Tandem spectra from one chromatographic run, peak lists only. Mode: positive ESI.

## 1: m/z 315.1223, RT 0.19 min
strong (>30%): 149.060
medium (5-30%): 150.065 105.035

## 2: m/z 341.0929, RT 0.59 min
strong (>30%): 261.131
medium (5-30%): 341.097 262.135 217.105

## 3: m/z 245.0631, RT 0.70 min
strong (>30%): 245.063 215.089
weak (<5%): 241.997 191.058 187.058 173.049 139.039 99.045 95.049 86.097 86.061

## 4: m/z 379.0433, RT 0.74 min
strong (>30%): 379.043
medium (5-30%): 301.079 123.044
weak (<5%): 361.060 300.066 299.008 298.099 284.852 283.179 280.985 270.056 253.133 240.045 239.041 209.047 184.075 182.002 181.088 167.071 163.041 156.078 133.087 130.051 116.072 110.073 96.046 95.050 89.061 89.056 87.045

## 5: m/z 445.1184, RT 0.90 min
strong (>30%): 445.116
medium (5-30%): 401.088 321.123 313.040 277.102 233.074
weak (<5%): 427.136 359.035 357.066 325.180 319.141 276.120 269.013 251.083 242.995 229.107 207.057 194.769 189.045 147.077 140.069 130.051 104.108 91.059 86.097 84.082

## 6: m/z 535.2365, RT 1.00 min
strong (>30%): 297.092
medium (5-30%): 298.095 261.131
weak (<5%): 198.087

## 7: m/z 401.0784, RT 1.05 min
strong (>30%): 401.078 321.122
medium (5-30%): 322.125 278.098 277.096 251.080 233.069 207.054
weak (<5%): 321.087 299.198 223.132 189.046 184.076 163.029 85.029

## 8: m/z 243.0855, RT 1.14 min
strong (>30%): 243.088 226.156 181.049 155.070 140.047
medium (5-30%): 225.075 217.075 215.059 214.144 207.065 203.061 199.067 198.151 197.120 197.083 195.065 193.138 193.049 182.153 180.113 179.071 165.054 156.075 137.060 133.030 125.061 123.081 123.044 111.082 111.045 109.065 102.092 99.045 95.087 95.050 81.070

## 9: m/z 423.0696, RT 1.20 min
strong (>30%): 423.069
medium (5-30%): 345.102 265.145 187.007 139.041 133.087
weak (<5%): 407.175 344.097 343.708 343.110 327.206 314.082 304.093 303.090 291.088 287.150 284.071 257.052 243.091 226.027 221.078 213.026 197.082 184.074 181.086 165.056 151.040 147.046 137.059 131.071 125.001 123.044 112.986 103.040 102.943 89.061

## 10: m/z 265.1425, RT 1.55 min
strong (>30%): 247.132 229.122 217.122 211.111 203.107 201.127 187.112 175.111 175.075 173.096 165.091 161.096 159.117 159.080 147.080 135.080 131.085 121.065 120.081 119.086 111.044 109.065 105.070 95.050 93.070
medium (5-30%): 220.097 193.086 189.127 189.091 173.132 157.101 145.101 123.081 113.060 99.044 95.086

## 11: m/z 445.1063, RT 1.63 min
strong (>30%): 445.105 365.148
medium (5-30%): 366.151 321.121 277.095 251.080 233.069 207.054
weak (<5%): 322.125 303.112 283.164 278.099 265.144 259.085 247.133 189.042 163.028

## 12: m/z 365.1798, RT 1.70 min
strong (>30%): 365.178 347.167
medium (5-30%): 348.171 324.201
weak (<5%): 89.060 87.045 86.061

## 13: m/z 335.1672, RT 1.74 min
strong (>30%): 335.167 303.141
medium (5-30%): 304.144

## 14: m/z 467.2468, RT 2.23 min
strong (>30%): 435.220
medium (5-30%): 436.223 408.192 303.086 151.039 123.044
weak (<5%): 437.226 409.192 184.075 137.061 89.060

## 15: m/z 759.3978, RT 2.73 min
strong (>30%): 759.397
medium (5-30%): 702.395 701.392
weak (<5%): 703.399 657.365 265.107 235.100 217.086 205.086 191.033 181.049 173.059 167.070 89.060 81.034

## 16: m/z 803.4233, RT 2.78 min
strong (>30%): 803.423
medium (5-30%): 745.418
weak (<5%): 747.440 746.421 701.390 181.049 107.050 89.061 81.034

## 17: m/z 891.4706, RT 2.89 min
strong (>30%): 891.476
medium (5-30%): 833.471 184.170
weak (<5%): 834.472 309.220 287.237 181.052 151.041 133.087 131.087 117.071 107.050 105.071 95.050 93.071 91.055 89.061 87.045 81.071 81.034 79.055

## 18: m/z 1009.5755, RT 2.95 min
strong (>30%): 1009.575

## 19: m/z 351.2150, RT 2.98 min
strong (>30%): 351.220
medium (5-30%): 333.210 293.172 181.049 109.065 99.044 89.060
weak (<5%): 334.213 165.091 163.112 161.098 159.117 153.091 149.096 145.101 139.075 137.098 135.080 133.103 133.086 127.077 125.096 123.080 121.101 119.086 115.076 111.081 107.086 97.065 95.086 95.050 93.070 87.045 85.065 83.050 81.070

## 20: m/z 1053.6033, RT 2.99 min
strong (>30%): 1053.601

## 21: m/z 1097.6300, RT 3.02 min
strong (>30%): 1097.628

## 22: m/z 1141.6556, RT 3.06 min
strong (>30%): 1141.654

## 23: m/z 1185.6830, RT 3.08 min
strong (>30%): 1185.680
weak (<5%): 89.060

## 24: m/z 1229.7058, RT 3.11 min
strong (>30%): 1229.706
weak (<5%): 181.050 137.059 89.060

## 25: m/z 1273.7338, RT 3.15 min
strong (>30%): 1273.734
weak (<5%): 287.147 207.067 184.075 181.050 137.060 105.070 89.061

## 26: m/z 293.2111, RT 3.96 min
strong (>30%): 293.215 275.205 275.168 235.132 206.154 175.112 165.091 159.117 153.091 151.112 149.096 147.117 145.101 137.096 135.117 135.080 133.101 131.085 127.112 125.096 125.060 123.081 121.101 119.086 111.081 109.101 109.065 107.086 105.070 99.081 99.044 97.065 95.086 95.049 93.070 81.070

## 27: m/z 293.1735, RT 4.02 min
strong (>30%): 293.177 275.204 275.168 159.117 151.112 149.096 147.117 135.117 135.080 133.101 127.112 125.096 123.081 121.101 119.086 109.101 109.065 107.086 105.070 99.081 99.044 95.086 93.070 81.070
medium (5-30%): 277.184 165.091 163.112 155.106 145.101 137.096 131.086 127.075 111.081 97.065 95.050 91.055

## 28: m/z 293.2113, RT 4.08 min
strong (>30%): 293.215 275.205 209.117 163.111 151.112 149.096 133.101 123.081 121.101 119.086 111.081 109.101 109.065 107.086 99.081 99.044 95.086 95.050 93.070 81.070
medium (5-30%): 277.220 277.184 191.106 165.127 159.117 153.091 147.117 145.101 137.096 135.117 135.080 131.085 127.112 125.096 125.060 105.070

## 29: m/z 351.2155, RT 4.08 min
strong (>30%): 351.214
medium (5-30%): 333.211 167.106 165.091 163.111 159.117 153.091 151.113 149.096 145.101 135.080 133.101 133.086 125.096 123.081 121.101 119.086 111.081 109.102 109.065 107.086 105.070 101.060 99.081 99.044 97.101 95.086 95.049 93.070 89.060 85.065 83.086 81.070
weak (<5%): 147.116 137.096 97.065

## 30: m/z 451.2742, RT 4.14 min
strong (>30%): 451.271 125.096
medium (5-30%): 351.214 249.146 227.127 214.143 193.120 189.113 183.101 165.091 163.112 159.116 149.096 137.096 137.060 135.080 133.101 133.086 125.060 123.080 121.101 119.086 111.080 109.101 109.065 107.086 99.044 97.102 97.065 95.086 95.050 93.070 89.060 85.065 83.050 81.070

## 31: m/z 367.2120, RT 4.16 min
strong (>30%): 367.209 157.122 155.143 123.081 117.091 109.065 107.086 99.081 99.044 95.086 95.049 93.070 81.070
medium (5-30%): 349.206 223.132 205.122 167.109 165.093 163.112 161.096 159.117 153.091 151.114 149.098 135.080 133.101 127.075 125.096 121.101 119.086 111.081 109.101 105.070 97.102 97.065 85.065

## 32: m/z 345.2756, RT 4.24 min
strong (>30%): 226.216
medium (5-30%): 345.275 242.238 241.235 240.232 227.220 95.086
weak (<5%): 293.211 133.101 125.096 123.081 121.101 109.101 107.086 93.070 81.071

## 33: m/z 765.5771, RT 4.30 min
strong (>30%): 240.232
medium (5-30%): 343.295 241.235

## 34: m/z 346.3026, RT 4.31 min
strong (>30%): 242.238 241.235 240.232
medium (5-30%): 243.241

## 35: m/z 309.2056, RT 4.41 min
strong (>30%): 309.209 291.195 275.205 273.189 223.132 205.122 163.112 155.106 151.112 149.096 135.081 133.101 127.112 125.096 123.081 121.101 119.086 109.102 109.065 107.086 99.081 99.044 98.985 97.065 95.086 95.049 93.070 85.065 81.070
medium (5-30%): 153.091 147.117 135.117 127.075 111.081 105.070 79.055

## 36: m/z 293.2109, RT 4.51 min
strong (>30%): 277.221 275.205 177.164 151.112 149.132 149.096 147.117 137.096 135.117 135.080 133.101 125.096 123.081 121.101 119.086 109.101 109.065 107.086 105.070 99.081 99.044 95.086 95.050 93.070 83.086 81.070
medium (5-30%): 277.184 163.111 159.117 145.101 139.112 127.112 123.117 111.081 97.065 79.055

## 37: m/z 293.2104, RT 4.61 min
strong (>30%): 275.200 195.101 151.112 149.096 137.096 133.101 125.096 121.101 119.086 109.101 107.086 95.086 95.050 93.070 81.070
medium (5-30%): 277.184 276.203 257.190 191.143 163.112 159.117 147.117 145.101 135.117 135.080 131.086 123.081 109.065 107.049 105.070 99.081 99.044 97.102 91.055 85.065 79.055

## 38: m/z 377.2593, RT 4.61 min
strong (>30%): 274.193
medium (5-30%): 276.190 275.196

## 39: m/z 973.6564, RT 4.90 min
strong (>30%): 268.263
medium (5-30%): 371.326 269.266

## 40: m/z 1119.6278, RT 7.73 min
strong (>30%): 1119.632
weak (<5%): 1033.537 855.436 748.756 679.326 551.365 507.332 463.312 417.134 401.270 392.709 373.105 301.217 242.168 241.024 239.856 227.007 212.993 196.997 184.959 182.982 181.875 165.958 156.965 124.939

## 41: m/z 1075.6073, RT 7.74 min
strong (>30%): 1075.605
weak (<5%): 1007.644 990.512 989.515 723.360 645.354 635.303 609.283 507.340 463.309 417.134 247.207 242.167 241.024 226.955 212.993 212.925 196.998 193.898 182.982 158.965 145.089 131.149 124.939 90.978 80.949

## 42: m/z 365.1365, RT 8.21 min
strong (>30%): 90.977
medium (5-30%): 325.875 315.890 220.936

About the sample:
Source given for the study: drinking fountain
Acquired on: Q Exactive
Preparation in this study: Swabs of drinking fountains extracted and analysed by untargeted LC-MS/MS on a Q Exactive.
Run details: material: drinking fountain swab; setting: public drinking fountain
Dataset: Wide MS Course Human Habitat Group 5
Tags: Metabolomics, Meta-metabolimcs
Repository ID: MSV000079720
